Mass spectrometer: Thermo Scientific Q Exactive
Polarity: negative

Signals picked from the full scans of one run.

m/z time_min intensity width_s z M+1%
160.842 1.03 2.7e5 3 - -
162.839 1.03 2.6e5 3 - -
128.999 1.06 3.7e4 6 - -
344.975 1.07 6.9e4 14 1 18
242.961 1.07 5.8e4 10 - -
356.915 1.07 4.8e4 10 - -
424.912 1.07 3.9e4 10 1 29
239.060 1.09 1.6e5 18 1 7
241.001 1.09 7.9e4 18 - -
276.931 1.13 1.5e5 43 - -
302.928 1.13 9.6e4 11 - -
300.968 1.14 9.8e4 79 - -
275.935 1.14 3.7e4 43 - -
379.909 1.16 3.8e4 18 - -
330.919 1.17 7.7e4 31 - -
312.908 1.18 8.3e4 42 1 22
222.991 1.18 7.0e4 46 - -
146.966 1.21 2.3e5 3 - -
124.984 1.21 2.3e5 3 - -
339.927 1.21 1.3e5 3 - -
183.037 1.21 1.0e5 3 - -
357.938 1.21 6.0e4 3 - -
303.997 1.21 4.4e4 3 - -
123.048 1.23 3.8e4 16 - -
157.087 1.24 1.7e5 23 1 8
165.041 1.24 6.3e4 23 - -
72.009 1.24 5.3e4 47 - -
129.092 1.25 1.1e5 91 - -
125.097 1.26 8.2e4 25 - -
74.024 1.26 5.6e4 24 - -
136.016 1.26 4.0e4 18 - -
120.987 1.28 7.4e4 8 - -
149.055 1.28 5.6e4 21 - -
183.102 1.29 4.5e4 23 - -
164.071 1.30 5.6e4 18 - -
76.012 1.34 4.0e4 20 - -
120.987 1.35 5.0e4 10 - -
156.991 1.38 5.7e4 77 - -
356.171 1.42 1.3e5 61 - -
258.921 1.42 8.4e4 96 - -
210.931 1.51 1.3e5 44 - -
336.898 1.62 9.9e4 77 - -
120.987 1.62 4.5e4 19 - -
121.072 1.65 4.4e4 14 - -
208.934 1.67 3.2e5 67 - -
108.022 1.69 4.0e4 10 - -
250.981 1.73 5.3e4 62 - -
286.912 1.73 3.6e4 39 - -
236.953 1.79 3.9e4 72 - -
120.987 1.79 3.8e4 9 - -
108.021 1.79 3.7e4 5 - -
235.953 1.80 3.3e5 73 - -
121.072 1.85 4.0e4 11 - -
298.943 1.93 2.7e5 9 1 3
489.277 1.93 1.5e5 9 - -
105.960 1.94 2.4e5 10 - -
98.949 1.94 1.5e5 9 - -
100.946 1.94 4.7e4 9 - -
490.280 1.98 4.1e4 10 - -
239.997 1.99 2.7e5 13 - -
217.976 1.99 7.3e4 10 - -
473.282 2.02 1.4e5 8 1 31
218.979 2.02 1.4e5 9 1 8
439.113 2.02 7.5e4 7 - -
547.282 2.02 4.6e4 8 1 31
173.909 2.02 3.6e4 13 - -
215.997 2.04 2.0e5 11 1 8
200.986 2.04 1.8e5 10 1 7
212.002 2.04 5.5e4 15 - -
220.968 2.04 4.6e4 10 - -
339.200 2.05 2.2e5 8 1 19
187.007 2.05 6.5e4 10 1 17
176.909 2.05 5.5e4 12 - -
179.002 2.05 5.0e4 9 - -
158.987 2.05 4.9e4 11 - -
250.145 2.06 1.1e5 10 1 12
224.002 2.06 8.6e4 10 - -
328.065 2.06 6.5e4 7 - -
174.908 2.06 4.0e4 12 - -
297.153 2.07 2.0e5 7 1 16
148.906 2.07 6.0e4 17 - -
146.898 2.07 3.6e4 11 - -
241.976 2.07 3.6e4 12 - -
146.908 2.08 1.3e5 17 - -
283.110 2.09 1.3e5 7 1 16
230.997 2.09 4.7e4 12 - -
229.958 2.10 1.0e5 11 - -
227.997 2.10 6.1e4 11 - -
230.013 2.11 9.3e4 10 1 12
156.012 2.11 7.4e4 10 - -
126.859 2.11 3.8e4 23 - -
188.002 2.13 6.6e4 11 1 17
243.992 2.15 2.1e5 12 1 8
126.950 2.15 4.0e4 17 - -
239.013 2.17 3.2e5 8 1 9
224.997 2.17 4.5e4 9 - -
300.870 2.17 4.3e4 25 - -
217.017 2.18 2.0e5 9 1 10
259.969 2.18 6.2e4 10 - -
203.002 2.21 1.1e5 10 1 10
